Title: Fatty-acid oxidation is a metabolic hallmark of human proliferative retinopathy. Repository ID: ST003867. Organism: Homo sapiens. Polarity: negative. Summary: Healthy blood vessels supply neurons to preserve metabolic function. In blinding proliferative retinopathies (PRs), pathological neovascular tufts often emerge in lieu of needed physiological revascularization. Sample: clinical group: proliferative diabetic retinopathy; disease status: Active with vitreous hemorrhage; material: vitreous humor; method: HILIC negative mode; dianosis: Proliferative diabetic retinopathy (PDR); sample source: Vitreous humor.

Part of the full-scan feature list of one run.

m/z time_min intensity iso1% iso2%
207.069 2.84 1.4e7 - -
248.973 2.84 1.1e7 - -
193.054 2.84 6.9e6 7 -
265.148 2.84 4.1e6 12 5
89.024 2.84 2.1e6 - -
94.981 2.84 2.3e6 - -
142.020 2.84 2.0e6 - -
108.996 2.86 2.6e6 - -
114.056 2.88 6.3e6 6 -
102.056 2.88 3.1e6 5 -
113.022 2.94 2.1e6 - -
99.006 2.96 1.8e6 - -
148.044 3.00 5.9e6 - -
113.022 3.00 2.8e6 - -
230.047 3.01 3.2e6 - -
99.006 3.01 2.0e6 - -
88.040 3.05 3.3e6 - -
141.011 3.07 1.9e6 - -
246.075 3.08 6.9e6 13 -
164.072 3.08 2.0e7 10 -
113.022 3.11 2.2e6 - -
141.011 3.11 2.2e6 8 -
88.040 3.12 1.2e7 4 -
283.264 3.12 3.0e6 20 -
170.044 3.13 1.0e7 5 -
187.007 3.13 8.4e7 8 5
255.233 3.18 4.3e6 - -
172.991 3.18 4.6e6 8 4
203.002 3.19 2.5e6 10 5
127.001 3.21 5.6e6 - -
141.011 3.22 3.1e6 - -
113.022 3.23 2.6e6 - -
99.006 3.24 2.3e6 - -
173.987 3.27 3.5e6 7 -
129.056 3.27 2.2e6 - -
113.022 3.27 2.5e6 - -
99.006 3.27 2.1e6 - -
127.001 3.28 5.9e6 - -
203.083 3.29 2.5e6 13 -
141.023 3.31 3.2e6 - -
129.056 3.32 6.6e6 6 -
127.001 3.32 5.5e6 - -
211.059 3.32 2.6e6 - -
388.030 3.33 2.7e6 - -
263.012 3.33 2.4e6 - -
345.016 3.33 3.7e6 - -
224.023 3.33 2.4e6 - -
469.029 3.34 1.2e7 14 -
633.038 3.34 3.0e6 22 -
427.019 3.34 2.5e6 - -
551.032 3.35 6.3e6 - -
142.020 3.35 1.9e7 2 -
113.022 3.35 2.6e6 7 -
115.040 3.36 3.1e6 - -
141.017 3.38 4.2e8 - -
387.026 3.38 2.4e7 - -
143.021 3.38 3.8e6 - -
306.027 3.38 3.5e6 - -
99.006 3.38 2.2e6 - -
305.023 3.42 3.8e7 - -
223.020 3.42 3.5e7 - -
141.012 3.45 2.7e6 - -
127.051 3.49 2.7e6 - -
141.017 3.50 3.3e8 - -
117.056 3.51 4.8e6 - -
127.051 3.51 4.3e6 5 -
309.068 3.52 6.3e6 9 -
391.071 3.52 4.4e6 12 -
146.065 3.52 3.6e6 3 -
473.074 3.52 2.7e6 17 -
313.113 3.52 2.3e6 12 -
145.062 3.52 6.4e7 5 1
227.065 3.52 3.1e7 7 1
118.051 3.52 6.4e6 - -
200.054 3.53 4.5e6 7 -
127.051 3.54 4.4e6 - -
188.986 3.57 2.7e6 - -
199.059 3.57 2.9e6 10 -
99.006 3.58 2.0e6 - -
141.017 3.59 3.7e8 - -
117.056 3.59 8.7e6 - -
124.007 3.59 3.5e6 - -
180.067 3.61 4.4e6 12 -
113.022 3.61 3.4e6 - -
141.017 3.64 3.6e8 - -
99.006 3.64 2.6e6 - -
127.001 3.67 5.9e6 - -
117.056 3.67 3.6e6 - -
181.010 3.68 2.1e6 - -
141.022 3.70 3.0e6 - -
99.006 3.70 2.7e6 - -
141.011 3.70 2.7e6 - -
141.012 3.73 2.6e6 - -
103.040 3.75 1.1e7 - -
99.006 3.75 2.4e6 - -
141.012 3.76 2.8e6 - -
103.040 3.78 1.3e7 - -
285.101 3.78 2.3e6 11 -
407.281 3.78 2.0e6 - -
173.104 3.79 4.1e6 - -
89.024 3.80 3.4e6 - -
103.040 3.80 1.6e7 5 -
185.043 3.81 6.0e6 8 -
255.107 3.81 1.9e6 10 -
141.011 3.83 2.3e6 - -
89.024 3.84 2.0e7 - -
80.917 3.84 2.6e6 - -
141.011 3.84 2.2e6 - -
511.328 3.84 2.0e6 - -
236.065 3.84 1.8e6 8 -
154.062 3.85 7.9e6 7 -
78.919 3.85 2.3e6 - -
89.024 3.86 4.0e7 - -
104.035 3.86 3.6e6 5 -
78.919 3.87 3.0e6 - -
186.038 3.87 2.9e6 7 -
116.972 3.88 2.4e6 - -
104.035 3.88 4.5e6 - -
89.024 3.89 7.6e7 - -
146.983 3.89 2.2e6 - -
80.917 3.89 3.4e6 - -
89.024 3.90 1.6e8 - -
171.028 3.90 3.6e7 6 1
253.031 3.90 2.8e6 - -
335.034 3.90 2.4e6 12 -
118.970 3.91 2.8e6 5 -
215.054 3.91 3.6e6 11 -
541.338 3.92 2.9e6 27 -
94.925 3.92 2.2e6 - -
201.038 3.92 8.8e7 7 1
315.112 3.92 2.2e6 - -
313.052 3.92 1.9e6 - -
90.028 3.92 8.8e6 - -
301.096 3.92 3.7e6 9 -
118.970 3.94 3.3e6 - -
119.035 3.94 2.7e6 - -
142.020 3.94 5.0e6 - -
160.062 3.95 4.2e6 7 -
89.024 3.95 4.0e8 - -
151.007 3.95 1.9e7 4 5
218.103 3.95 6.7e6 11 1
146.983 3.96 1.9e7 3 35
178.051 3.96 1.3e7 11 -
96.922 3.96 3.5e6 - -
87.009 3.96 1.9e6 - -
134.895 3.96 1.8e6 - -
187.042 3.96 1.4e7 7 87
186.046 3.96 3.3e6 9 30
128.035 3.96 1.7e7 - -
90.028 3.96 1.5e7 - -
270.798 3.96 2.2e6 - -
268.801 3.97 3.4e6 - -
126.020 3.97 3.3e6 - -
266.804 3.97 2.0e6 - -
89.024 3.97 3.7e8 0 1
144.030 3.97 2.7e6 - -
92.928 3.98 4.7e7 - -
96.922 3.98 5.1e6 - -
148.980 3.98 3.4e6 - -
293.034 3.99 4.0e7 9 3
150.887 3.99 4.7e6 - -
221.012 3.99 1.0e8 5 3
94.925 3.99 3.5e7 - -
142.021 3.99 2.0e6 - -
298.990 3.99 2.8e7 9 6
128.035 3.99 2.7e7 6 -
126.020 3.99 4.7e6 6 -
144.030 3.99 4.3e6 5 -
222.012 3.99 3.2e6 - -
313.005 3.99 2.5e6 9 8
210.842 3.99 2.0e6 - -
89.024 4.00 1.0e8 - -
263.023 4.00 3.7e6 10 -
226.969 4.01 4.9e6 - -
304.946 4.01 3.9e6 - -
126.020 4.02 3.9e6 - -
148.991 4.02 3.4e6 4 -
92.928 4.03 6.4e7 - -
364.913 4.03 2.1e6 18 15
96.922 4.03 7.6e6 - -
152.884 4.03 4.6e6 - -
118.970 4.03 2.0e6 - -
89.024 4.04 4.1e7 - -
94.925 4.04 4.4e7 - -
92.928 4.05 5.9e7 - -
232.925 4.06 2.7e6 - -
94.925 4.07 3.8e7 - -
172.958 4.07 5.0e6 - -
89.024 4.10 2.4e7 - -
94.925 4.10 3.3e7 - -
118.970 4.11 2.6e6 - -
247.041 4.11 1.8e7 - -
146.046 4.11 6.1e6 5 1
208.935 4.12 2.0e7 0 39
249.038 4.12 6.2e6 - -
261.057 4.12 2.4e6 7 38
215.033 4.12 2.2e6 - -
209.934 4.12 2.0e6 9 39
286.912 4.13 2.3e6 - -
119.035 4.14 4.1e6 5 -
